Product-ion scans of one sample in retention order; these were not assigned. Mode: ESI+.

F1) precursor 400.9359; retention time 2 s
57.071 Th, 490
67.055 Th, 575
69.071 Th, 683
81.070 Th, 844
83.086 Th, 600
95.086 Th, 1000
105.070 Th, 677
129.054 Th, 506
369.135 Th, 609
383.330 Th, 923

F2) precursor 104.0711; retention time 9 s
58.066 Th, 1000
60.082 Th, 75
86.061 Th, 20
104.071 Th, 191

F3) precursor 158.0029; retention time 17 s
55.935 Th, 130
70.942 Th, 61
78.998 Th, 99
97.008 Th, 385
106.992 Th, 250
111.969 Th, 99
125.003 Th, 1000
128.951 Th, 76
129.979 Th, 68
146.961 Th, 92

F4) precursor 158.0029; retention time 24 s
55.935 Th, 175
78.998 Th, 111
97.008 Th, 440
106.992 Th, 240
111.969 Th, 89
125.003 Th, 1000
128.951 Th, 93
129.979 Th, 59
146.961 Th, 107
153.956 Th, 61

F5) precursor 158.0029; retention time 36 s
55.935 Th, 153
78.998 Th, 106
97.008 Th, 412
106.992 Th, 238
111.969 Th, 76
125.003 Th, 1000
128.951 Th, 72
129.979 Th, 61
146.961 Th, 92
153.956 Th, 66

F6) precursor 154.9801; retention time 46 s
82.014 Th, 34
137.068 Th, 120
138.052 Th, 1000

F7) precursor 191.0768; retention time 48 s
62.983 Th, 75
80.949 Th, 49
84.081 Th, 17
114.893 Th, 14
122.925 Th, 218
134.019 Th, 13
173.030 Th, 265
191.076 Th, 1000

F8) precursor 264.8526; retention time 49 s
80.948 Th, 1000
98.976 Th, 267
116.986 Th, 111
144.981 Th, 74
158.996 Th, 125
162.991 Th, 92
177.007 Th, 100
205.002 Th, 53
206.894 Th, 69
207.014 Th, 160

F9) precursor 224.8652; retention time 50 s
62.982 Th, 44
80.948 Th, 24
96.922 Th, 163
98.919 Th, 184
104.993 Th, 1000
116.992 Th, 148
135.003 Th, 92
165.013 Th, 41

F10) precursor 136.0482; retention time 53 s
67.545 Th, 183
101.551 Th, 53
128.080 Th, 44
136.048 Th, 1000

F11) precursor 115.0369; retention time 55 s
70.066 Th, 1000

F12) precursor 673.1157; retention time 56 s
62.982 Th, 64
132.003 Th, 61
199.990 Th, 123
204.024 Th, 88
255.032 Th, 48
279.056 Th, 58
315.079 Th, 362
337.062 Th, 536
381.025 Th, 371
673.115 Th, 1000

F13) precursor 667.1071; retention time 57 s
205.971 Th, 14
277.046 Th, 10
285.022 Th, 21
303.029 Th, 18
315.079 Th, 231
331.053 Th, 70
353.034 Th, 24
375.015 Th, 519
667.105 Th, 1000

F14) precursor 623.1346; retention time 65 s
56.966 Th, 172
199.075 Th, 69
225.054 Th, 175
243.065 Th, 208
261.076 Th, 58
269.044 Th, 97
287.055 Th, 392
305.065 Th, 195
331.046 Th, 387
623.134 Th, 1000

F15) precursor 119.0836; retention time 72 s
55.055 Th, 42
56.058 Th, 119
72.081 Th, 293
73.085 Th, 1000

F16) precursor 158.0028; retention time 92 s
55.935 Th, 21
78.998 Th, 109
84.045 Th, 23
97.008 Th, 434
106.992 Th, 256
112.076 Th, 27
125.003 Th, 1000

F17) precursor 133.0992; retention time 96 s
69.071 Th, 34
70.074 Th, 107
86.097 Th, 214
87.100 Th, 1000

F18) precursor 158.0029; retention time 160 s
55.935 Th, 75
78.998 Th, 94
84.045 Th, 37
97.008 Th, 402
106.992 Th, 230
111.969 Th, 40
112.076 Th, 55
125.003 Th, 1000
128.951 Th, 41
146.961 Th, 48

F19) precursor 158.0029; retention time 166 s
55.935 Th, 79
78.998 Th, 106
84.045 Th, 36
97.008 Th, 407
106.992 Th, 249
111.969 Th, 48
112.076 Th, 50
125.003 Th, 1000
128.951 Th, 35
146.961 Th, 54

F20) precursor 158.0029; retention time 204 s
55.935 Th, 115
78.998 Th, 102
84.045 Th, 46
97.008 Th, 387
106.992 Th, 248
112.076 Th, 61
125.003 Th, 1000
128.951 Th, 52
146.961 Th, 82
153.956 Th, 54

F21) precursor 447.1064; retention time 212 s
85.029 Th, 58
113.024 Th, 30
140.016 Th, 1000
166.032 Th, 192
182.027 Th, 490
208.042 Th, 373
225.069 Th, 40
254.048 Th, 42
271.074 Th, 319
447.106 Th, 761

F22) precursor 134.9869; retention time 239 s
55.935 Th, 184
72.938 Th, 92
78.998 Th, 125
90.948 Th, 73
93.070 Th, 37
97.008 Th, 1000
106.992 Th, 56
107.050 Th, 46
125.003 Th, 292
125.961 Th, 57

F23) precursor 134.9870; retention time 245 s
55.935 Th, 200
72.938 Th, 108
78.998 Th, 145
79.055 Th, 35
90.948 Th, 76
97.008 Th, 1000
106.992 Th, 54
107.050 Th, 48
125.003 Th, 302
125.961 Th, 68

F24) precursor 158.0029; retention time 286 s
55.935 Th, 37
78.998 Th, 114
97.008 Th, 408
106.992 Th, 254
112.112 Th, 20
125.003 Th, 1000
148.018 Th, 25

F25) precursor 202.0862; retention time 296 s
156.081 Th, 426
184.076 Th, 1000
202.086 Th, 644

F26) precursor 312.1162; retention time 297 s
70.066 Th, 67
198.037 Th, 30
208.099 Th, 29
226.032 Th, 406
236.094 Th, 28
237.102 Th, 47
243.058 Th, 58
269.074 Th, 218
295.089 Th, 30
312.116 Th, 1000

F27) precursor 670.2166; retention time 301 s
118.065 Th, 65
132.081 Th, 22
144.081 Th, 83
146.060 Th, 414
159.092 Th, 42
188.070 Th, 1000
205.097 Th, 850
409.186 Th, 160
466.126 Th, 80

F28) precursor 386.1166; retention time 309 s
84.081 Th, 68
97.065 Th, 26
109.065 Th, 23
211.086 Th, 30
212.070 Th, 45
214.032 Th, 39
237.102 Th, 924
263.118 Th, 39
338.149 Th, 266
386.116 Th, 1000

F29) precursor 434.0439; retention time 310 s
186.976 Th, 23
256.015 Th, 22
258.012 Th, 1000
270.012 Th, 27
282.012 Th, 32
300.022 Th, 149
330.033 Th, 22
398.024 Th, 21
416.033 Th, 29
434.044 Th, 749

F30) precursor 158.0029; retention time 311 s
55.935 Th, 23
78.998 Th, 112
83.050 Th, 70
97.008 Th, 387
106.992 Th, 245
112.076 Th, 24
112.112 Th, 38
125.003 Th, 1000
140.107 Th, 31
148.018 Th, 66

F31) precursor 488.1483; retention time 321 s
210.037 Th, 431
221.107 Th, 90
226.055 Th, 94
227.063 Th, 979
251.063 Th, 45
253.079 Th, 51
294.105 Th, 55
296.121 Th, 62
312.117 Th, 37
488.148 Th, 1000

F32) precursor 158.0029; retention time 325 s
78.998 Th, 107
86.097 Th, 34
88.040 Th, 23
97.008 Th, 407
106.992 Th, 245
112.112 Th, 35
120.024 Th, 26
125.003 Th, 1000
130.008 Th, 36
148.018 Th, 93

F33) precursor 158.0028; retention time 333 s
55.935 Th, 28
78.998 Th, 120
97.008 Th, 418
106.992 Th, 249
112.076 Th, 26
112.112 Th, 29
120.024 Th, 40
125.003 Th, 1000
130.008 Th, 34
148.018 Th, 94

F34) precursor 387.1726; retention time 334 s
212.032 Th, 50
213.035 Th, 66
221.107 Th, 126
222.110 Th, 307
248.125 Th, 79
254.082 Th, 84
255.074 Th, 236
256.078 Th, 546
282.094 Th, 124
387.174 Th, 1000

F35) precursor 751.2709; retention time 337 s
84.081 Th, 49
210.036 Th, 119
221.107 Th, 226
247.125 Th, 45
253.079 Th, 725
279.094 Th, 155
354.126 Th, 99
398.093 Th, 89
398.152 Th, 1000
398.205 Th, 50

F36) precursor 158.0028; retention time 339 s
78.998 Th, 118
97.008 Th, 431
106.992 Th, 273
112.076 Th, 30
112.112 Th, 43
120.024 Th, 31
125.003 Th, 1000
130.008 Th, 37
130.065 Th, 34
148.018 Th, 102

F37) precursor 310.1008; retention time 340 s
85.029 Th, 59
189.048 Th, 22
210.037 Th, 518
221.107 Th, 25
227.064 Th, 39
239.064 Th, 144
253.079 Th, 34
267.058 Th, 580
282.106 Th, 31
310.101 Th, 1000

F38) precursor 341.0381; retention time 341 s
148.018 Th, 506
169.043 Th, 308
185.039 Th, 546
197.039 Th, 658
213.034 Th, 332
215.049 Th, 1000
238.065 Th, 642
276.995 Th, 1000
300.011 Th, 390
318.022 Th, 402

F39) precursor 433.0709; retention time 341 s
57.071 Th, 61
71.086 Th, 93
131.047 Th, 613
211.003 Th, 731
213.924 Th, 57
228.007 Th, 52
228.030 Th, 1000
228.051 Th, 87
256.996 Th, 67
257.020 Th, 62

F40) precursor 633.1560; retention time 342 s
81.883 Th, 26
152.062 Th, 26
206.048 Th, 295
223.074 Th, 1000
334.975 Th, 25
411.090 Th, 93
423.093 Th, 26
428.116 Th, 131
436.816 Th, 27

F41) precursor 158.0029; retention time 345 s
78.998 Th, 106
97.008 Th, 431
106.992 Th, 259
112.076 Th, 23
112.112 Th, 44
120.024 Th, 38
125.003 Th, 1000
130.008 Th, 41
130.065 Th, 24
148.018 Th, 104

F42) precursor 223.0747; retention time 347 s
67.055 Th, 357
81.070 Th, 403
93.071 Th, 497
107.086 Th, 334
145.101 Th, 343
149.023 Th, 347
155.974 Th, 1000
159.117 Th, 371
177.956 Th, 506
200.973 Th, 949

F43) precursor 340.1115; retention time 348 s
70.066 Th, 56
195.092 Th, 87
198.037 Th, 67
210.037 Th, 71
221.107 Th, 640
247.123 Th, 55
253.079 Th, 278
264.149 Th, 402
292.144 Th, 332
340.110 Th, 1000

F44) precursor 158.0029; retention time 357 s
55.935 Th, 21
78.998 Th, 109
97.008 Th, 416
106.992 Th, 253
112.076 Th, 28
112.112 Th, 38
120.024 Th, 43
125.003 Th, 1000
130.008 Th, 39
148.018 Th, 107

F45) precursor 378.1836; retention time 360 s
165.069 Th, 61
166.077 Th, 220
167.081 Th, 330
194.079 Th, 21
203.043 Th, 700
204.047 Th, 1000
378.183 Th, 622

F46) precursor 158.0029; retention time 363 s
78.998 Th, 126
97.008 Th, 409
106.992 Th, 254
112.076 Th, 21
112.112 Th, 32
120.024 Th, 40
125.003 Th, 1000
130.008 Th, 49
148.018 Th, 125

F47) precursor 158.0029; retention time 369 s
78.998 Th, 115
97.008 Th, 439
106.992 Th, 264
112.112 Th, 31
120.024 Th, 38
125.003 Th, 1000
130.008 Th, 40
148.018 Th, 128
158.003 Th, 21

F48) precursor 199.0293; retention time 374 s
74.097 Th, 186
78.998 Th, 89
97.008 Th, 236
106.992 Th, 371
125.003 Th, 1000
128.951 Th, 61
146.961 Th, 51
148.018 Th, 90
158.003 Th, 416
176.013 Th, 365

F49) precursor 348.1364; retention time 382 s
165.070 Th, 49
166.076 Th, 177
167.081 Th, 282
203.043 Th, 499
204.047 Th, 1000
348.135 Th, 75

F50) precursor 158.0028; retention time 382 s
55.935 Th, 27
78.998 Th, 109
97.008 Th, 388
106.992 Th, 234
112.112 Th, 35
120.024 Th, 36
125.003 Th, 1000
130.008 Th, 39
148.018 Th, 124

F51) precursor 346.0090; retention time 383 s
70.066 Th, 40
97.076 Th, 27
112.100 Th, 139
165.070 Th, 62
166.077 Th, 236
167.081 Th, 309
201.046 Th, 757
202.050 Th, 1000
302.019 Th, 117
346.009 Th, 112

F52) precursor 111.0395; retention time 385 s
68.050 Th, 65
82.053 Th, 63
83.061 Th, 112
87.005 Th, 272
88.005 Th, 1000
96.010 Th, 48
97.010 Th, 843
99.014 Th, 84
100.013 Th, 40
106.015 Th, 67

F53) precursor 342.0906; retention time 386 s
58.066 Th, 27
99.092 Th, 16
242.027 Th, 250
259.054 Th, 16
260.037 Th, 78
271.053 Th, 343
285.069 Th, 79
298.024 Th, 14
299.048 Th, 581
342.090 Th, 1000

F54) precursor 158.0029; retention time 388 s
78.998 Th, 113
97.008 Th, 430
106.992 Th, 262
112.076 Th, 22
112.112 Th, 34
120.024 Th, 48
125.003 Th, 1000
130.008 Th, 42
148.018 Th, 119

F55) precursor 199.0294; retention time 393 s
74.097 Th, 182
78.998 Th, 83
97.008 Th, 208
106.992 Th, 361
125.003 Th, 1000
128.951 Th, 67
146.961 Th, 58
148.018 Th, 92
158.003 Th, 420
176.013 Th, 356

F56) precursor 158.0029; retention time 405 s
55.935 Th, 31
78.998 Th, 123
97.008 Th, 442
106.992 Th, 242
112.112 Th, 34
120.024 Th, 37
125.003 Th, 1000
130.008 Th, 49
148.018 Th, 120
158.003 Th, 26

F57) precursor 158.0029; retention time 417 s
55.935 Th, 23
78.998 Th, 110
97.008 Th, 410
106.992 Th, 249
112.112 Th, 40
120.024 Th, 42
125.003 Th, 1000
130.008 Th, 49
148.018 Th, 128
158.002 Th, 24

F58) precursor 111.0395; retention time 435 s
68.050 Th, 37
78.999 Th, 37
83.061 Th, 36
87.005 Th, 394
88.005 Th, 1000
96.010 Th, 49
97.010 Th, 766
98.008 Th, 35
99.014 Th, 111
106.015 Th, 71

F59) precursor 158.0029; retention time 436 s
55.935 Th, 29
78.998 Th, 114
97.008 Th, 449
106.992 Th, 259
112.076 Th, 24
112.112 Th, 37
120.024 Th, 46
125.003 Th, 1000
130.008 Th, 54
148.018 Th, 135

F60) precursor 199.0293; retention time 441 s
74.097 Th, 177
78.998 Th, 87
97.008 Th, 230
106.992 Th, 428
125.003 Th, 1000
128.951 Th, 92
146.961 Th, 82
148.018 Th, 101
158.003 Th, 440
176.013 Th, 408

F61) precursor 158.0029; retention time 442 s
55.935 Th, 30
78.998 Th, 114
97.008 Th, 415
106.992 Th, 247
112.076 Th, 27
112.112 Th, 38
120.024 Th, 53
125.003 Th, 1000
130.008 Th, 52
148.018 Th, 139

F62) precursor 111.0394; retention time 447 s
77.999 Th, 38
78.999 Th, 38
83.061 Th, 45
87.005 Th, 518
88.005 Th, 1000
96.010 Th, 59
97.010 Th, 889
99.014 Th, 146
100.012 Th, 49
106.015 Th, 54

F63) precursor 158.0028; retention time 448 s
55.935 Th, 30
78.998 Th, 101
97.008 Th, 399
106.992 Th, 245
112.076 Th, 22
112.112 Th, 40
120.024 Th, 41
125.003 Th, 1000
130.008 Th, 49
148.018 Th, 120

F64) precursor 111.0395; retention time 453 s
77.999 Th, 46
79.000 Th, 32
83.061 Th, 30
87.005 Th, 547
88.005 Th, 1000
96.010 Th, 66
97.010 Th, 815
99.014 Th, 147
100.012 Th, 43
106.015 Th, 77

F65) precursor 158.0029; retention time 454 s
55.935 Th, 31
78.998 Th, 116
97.008 Th, 406
106.992 Th, 253
112.076 Th, 24
112.112 Th, 35
120.024 Th, 42
125.003 Th, 1000
130.008 Th, 53
148.018 Th, 139

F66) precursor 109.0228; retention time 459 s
67.055 Th, 59
74.998 Th, 43
77.002 Th, 101
84.004 Th, 26
86.007 Th, 1000
87.005 Th, 312
95.012 Th, 124
96.010 Th, 36
98.014 Th, 114
109.023 Th, 64

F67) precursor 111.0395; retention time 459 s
78.999 Th, 48
83.061 Th, 57
87.005 Th, 659
88.005 Th, 1000
96.010 Th, 68
97.010 Th, 844
98.008 Th, 43
99.014 Th, 130
100.012 Th, 54
106.015 Th, 85

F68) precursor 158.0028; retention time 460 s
55.935 Th, 38
78.998 Th, 116
97.008 Th, 410
106.992 Th, 263
112.112 Th, 32
120.024 Th, 53
125.003 Th, 1000
130.008 Th, 53
146.961 Th, 24
148.018 Th, 137

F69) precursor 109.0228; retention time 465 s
67.055 Th, 40
74.998 Th, 48
77.002 Th, 95
77.999 Th, 39
86.007 Th, 1000
87.005 Th, 437
95.012 Th, 124
96.010 Th, 87
98.014 Th, 94
109.023 Th, 42

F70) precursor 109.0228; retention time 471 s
67.055 Th, 50
74.998 Th, 43
77.002 Th, 72
77.999 Th, 43
86.007 Th, 1000
87.005 Th, 552
95.012 Th, 122
96.010 Th, 89
98.014 Th, 83
109.023 Th, 52

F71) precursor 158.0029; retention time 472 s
55.935 Th, 41
78.998 Th, 117
97.008 Th, 411
102.092 Th, 23
106.992 Th, 249
112.112 Th, 30
120.024 Th, 48
125.003 Th, 1000
130.008 Th, 53
148.018 Th, 155

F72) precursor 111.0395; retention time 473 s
77.999 Th, 48
79.000 Th, 39
87.005 Th, 716
88.005 Th, 1000
89.002 Th, 50
96.010 Th, 98
97.010 Th, 901
99.014 Th, 181
100.012 Th, 57
106.015 Th, 77

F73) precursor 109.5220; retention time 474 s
77.999 Th, 83
86.007 Th, 64
87.005 Th, 1000
96.010 Th, 119

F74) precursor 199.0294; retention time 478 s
74.097 Th, 217
78.998 Th, 95
97.008 Th, 235
106.992 Th, 371
125.003 Th, 1000
128.951 Th, 95
146.961 Th, 103
148.018 Th, 107
158.003 Th, 446
176.013 Th, 382

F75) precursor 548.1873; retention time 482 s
72.938 Th, 144
113.964 Th, 1000
131.974 Th, 516
154.990 Th, 212
211.931 Th, 309
234.947 Th, 278
345.151 Th, 387
466.134 Th, 264
507.161 Th, 773
548.188 Th, 139

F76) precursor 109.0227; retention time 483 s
67.055 Th, 31
74.998 Th, 33
77.002 Th, 97
77.999 Th, 48
86.007 Th, 1000
87.005 Th, 514
95.012 Th, 171
96.010 Th, 86
98.014 Th, 126
109.023 Th, 56

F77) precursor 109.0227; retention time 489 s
70.942 Th, 31
74.998 Th, 39
77.002 Th, 95
77.999 Th, 35
86.007 Th, 1000
87.005 Th, 600
95.012 Th, 121
96.010 Th, 80
98.014 Th, 102
109.023 Th, 40

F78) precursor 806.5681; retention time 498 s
60.082 Th, 77
71.074 Th, 47
86.097 Th, 407
98.984 Th, 32
104.107 Th, 34
125.000 Th, 240
146.981 Th, 29
184.073 Th, 1000
806.567 Th, 693

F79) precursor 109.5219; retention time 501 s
72.938 Th, 24
77.999 Th, 85
86.007 Th, 62
87.005 Th, 1000
96.010 Th, 133

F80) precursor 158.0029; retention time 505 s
55.935 Th, 39
78.998 Th, 118
97.008 Th, 436
106.992 Th, 251
112.112 Th, 41
120.024 Th, 54
125.003 Th, 1000
128.951 Th, 29
130.008 Th, 54
148.018 Th, 145

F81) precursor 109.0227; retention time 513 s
70.943 Th, 21
74.998 Th, 38
77.002 Th, 87
77.999 Th, 45
86.007 Th, 1000
87.005 Th, 449
95.012 Th, 139
96.010 Th, 64
98.014 Th, 78
109.023 Th, 33

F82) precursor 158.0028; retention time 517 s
55.935 Th, 46
78.998 Th, 127
97.008 Th, 444
106.992 Th, 253
112.076 Th, 30
112.112 Th, 43
120.024 Th, 55
125.003 Th, 1000
130.008 Th, 50
148.018 Th, 167

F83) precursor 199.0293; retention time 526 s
74.097 Th, 198
78.998 Th, 95
97.008 Th, 242
106.992 Th, 391
125.003 Th, 1000
128.951 Th, 106
146.961 Th, 99
148.018 Th, 110
158.003 Th, 473
176.013 Th, 400

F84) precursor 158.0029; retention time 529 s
55.935 Th, 45
78.998 Th, 109
97.008 Th, 429
106.992 Th, 248
112.112 Th, 43
120.024 Th, 49
125.003 Th, 1000
130.008 Th, 58
146.961 Th, 28
148.018 Th, 142

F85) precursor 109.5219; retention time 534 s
72.938 Th, 20
77.999 Th, 94
86.007 Th, 55
87.005 Th, 1000
96.010 Th, 148

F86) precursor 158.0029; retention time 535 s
55.935 Th, 45
78.998 Th, 120
97.008 Th, 439
106.992 Th, 271
112.112 Th, 45
120.024 Th, 62
125.003 Th, 1000
130.008 Th, 58
146.961 Th, 32
148.018 Th, 153

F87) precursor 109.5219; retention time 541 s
72.938 Th, 22
77.999 Th, 77
86.007 Th, 60
87.005 Th, 1000
96.010 Th, 124

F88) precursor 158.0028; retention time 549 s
55.935 Th, 45
78.998 Th, 103
97.008 Th, 421
106.992 Th, 259
112.076 Th, 23
112.112 Th, 48
120.024 Th, 54
125.003 Th, 1000
130.008 Th, 66
148.018 Th, 154

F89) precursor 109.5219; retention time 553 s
77.999 Th, 89
86.007 Th, 60
87.005 Th, 1000
96.010 Th, 158

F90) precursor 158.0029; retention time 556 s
55.935 Th, 57
78.998 Th, 120
97.008 Th, 430
106.992 Th, 251
112.112 Th, 49
120.024 Th, 51
125.003 Th, 1000
130.008 Th, 59
146.961 Th, 28
148.018 Th, 156

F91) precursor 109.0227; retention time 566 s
67.055 Th, 22
74.998 Th, 25
77.002 Th, 74
77.999 Th, 34
86.007 Th, 1000
87.005 Th, 551
95.012 Th, 111
96.010 Th, 87
98.014 Th, 80
109.023 Th, 32

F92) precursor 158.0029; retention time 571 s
55.935 Th, 43
78.998 Th, 111
97.008 Th, 436
106.992 Th, 261
112.076 Th, 35
112.112 Th, 57
120.024 Th, 60
125.003 Th, 1000
130.008 Th, 53
148.018 Th, 172

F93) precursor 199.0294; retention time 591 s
55.935 Th, 95
74.097 Th, 185
97.008 Th, 233
106.992 Th, 411
125.003 Th, 1000
128.951 Th, 162
146.961 Th, 155
148.018 Th, 124
158.003 Th, 413
176.013 Th, 350

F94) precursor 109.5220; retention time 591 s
77.999 Th, 92
86.007 Th, 57
87.005 Th, 1000
96.010 Th, 117

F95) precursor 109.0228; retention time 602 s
67.055 Th, 28
74.998 Th, 43
77.002 Th, 97
77.999 Th, 42
86.007 Th, 1000
87.005 Th, 532
95.012 Th, 128
96.010 Th, 68
98.014 Th, 114
109.023 Th, 53

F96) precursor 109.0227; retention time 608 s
67.055 Th, 39
74.998 Th, 47
77.002 Th, 95
77.999 Th, 42
86.007 Th, 1000
87.005 Th, 678
95.012 Th, 121
96.010 Th, 83
98.014 Th, 128
109.023 Th, 43

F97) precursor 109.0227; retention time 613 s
67.055 Th, 50
74.998 Th, 73
77.002 Th, 83
77.999 Th, 41
86.007 Th, 1000
87.005 Th, 448
95.012 Th, 133
96.010 Th, 59
98.014 Th, 179
109.022 Th, 54

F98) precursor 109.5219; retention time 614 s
77.999 Th, 85
86.007 Th, 62
87.005 Th, 1000
96.010 Th, 143

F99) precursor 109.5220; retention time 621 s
72.938 Th, 26
77.999 Th, 88
86.007 Th, 71
87.005 Th, 1000
96.010 Th, 130

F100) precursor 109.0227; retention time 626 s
67.055 Th, 34
74.998 Th, 32
77.002 Th, 76
77.999 Th, 62
86.007 Th, 1000
87.005 Th, 685
95.012 Th, 135
96.010 Th, 99
98.014 Th, 108
109.023 Th, 52

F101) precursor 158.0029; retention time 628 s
55.935 Th, 52
78.998 Th, 133
97.008 Th, 429
106.992 Th, 261
112.076 Th, 36
112.112 Th, 66
120.024 Th, 71
125.003 Th, 1000
130.008 Th, 82
148.018 Th, 184

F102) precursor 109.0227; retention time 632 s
67.055 Th, 42
74.998 Th, 32
77.002 Th, 99
77.999 Th, 45
86.007 Th, 1000
87.005 Th, 588
95.012 Th, 128
96.010 Th, 75
98.014 Th, 132
109.022 Th, 61

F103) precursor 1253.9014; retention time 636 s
60.082 Th, 85
71.074 Th, 53
86.097 Th, 387
98.984 Th, 37
104.107 Th, 43
125.000 Th, 241
184.073 Th, 1000
1253.901 Th, 283

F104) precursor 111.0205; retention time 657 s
72.938 Th, 40
87.005 Th, 632
88.005 Th, 1000
89.002 Th, 37
96.010 Th, 74
97.010 Th, 768
99.014 Th, 206
100.012 Th, 61
106.015 Th, 68
111.020 Th, 39

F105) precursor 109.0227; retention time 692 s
67.055 Th, 44
74.998 Th, 52
77.002 Th, 102
77.999 Th, 43
86.007 Th, 1000
87.005 Th, 515
95.012 Th, 111
96.010 Th, 87
98.014 Th, 208
109.023 Th, 86

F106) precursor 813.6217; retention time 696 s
60.082 Th, 71
71.074 Th, 40
86.097 Th, 363
98.985 Th, 30
104.107 Th, 32
125.000 Th, 247
184.073 Th, 1000
185.077 Th, 38

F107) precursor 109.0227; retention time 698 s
67.055 Th, 48
74.998 Th, 54
77.002 Th, 83
77.999 Th, 39
86.007 Th, 1000
87.005 Th, 598
95.012 Th, 95
96.010 Th, 63
98.014 Th, 164
109.023 Th, 98

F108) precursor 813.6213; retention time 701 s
60.082 Th, 82
71.074 Th, 39
86.097 Th, 391
98.985 Th, 34
104.107 Th, 31
125.000 Th, 268
184.073 Th, 1000
185.077 Th, 39

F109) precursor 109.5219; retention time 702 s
72.938 Th, 25
77.999 Th, 98
86.007 Th, 53
87.005 Th, 1000
96.010 Th, 134

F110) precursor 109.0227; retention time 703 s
67.055 Th, 44
71.941 Th, 31
74.998 Th, 47
77.002 Th, 87
86.007 Th, 1000
87.005 Th, 457
95.012 Th, 136
96.010 Th, 64
98.014 Th, 175
109.023 Th, 73

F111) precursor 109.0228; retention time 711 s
67.055 Th, 56
74.998 Th, 69
77.002 Th, 81
86.007 Th, 1000
87.005 Th, 470
89.009 Th, 39
95.012 Th, 145
96.010 Th, 60
98.014 Th, 176
109.023 Th, 97

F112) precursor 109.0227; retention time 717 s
67.055 Th, 40
74.998 Th, 57
77.002 Th, 78
77.999 Th, 36
86.007 Th, 1000
87.005 Th, 473
95.012 Th, 99
96.010 Th, 68
98.014 Th, 159
109.023 Th, 96

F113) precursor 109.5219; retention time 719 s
72.938 Th, 21
77.999 Th, 89
86.007 Th, 64
87.005 Th, 1000
96.010 Th, 148

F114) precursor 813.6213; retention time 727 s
60.082 Th, 86
71.074 Th, 37
86.097 Th, 388
98.985 Th, 32
104.107 Th, 30
125.000 Th, 250
184.073 Th, 1000
185.077 Th, 41

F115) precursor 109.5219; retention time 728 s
77.999 Th, 87
86.007 Th, 73
87.005 Th, 1000
96.010 Th, 148

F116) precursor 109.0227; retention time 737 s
67.055 Th, 45
74.998 Th, 53
77.002 Th, 91
77.999 Th, 46
86.007 Th, 1000
87.005 Th, 550
95.012 Th, 88
96.010 Th, 74
98.014 Th, 168
109.023 Th, 107

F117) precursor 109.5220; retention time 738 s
72.938 Th, 21
77.999 Th, 93
86.007 Th, 66
87.005 Th, 1000
96.010 Th, 141

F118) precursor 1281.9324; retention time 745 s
60.082 Th, 73
71.074 Th, 42
86.097 Th, 334
98.985 Th, 34
104.107 Th, 36
125.000 Th, 204
184.073 Th, 1000
1281.932 Th, 303

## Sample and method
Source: Homo sapiens
Study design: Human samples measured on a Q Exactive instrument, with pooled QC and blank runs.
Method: Q Exactive
Title: data grenoble-08-06-2020-blabla
Accession: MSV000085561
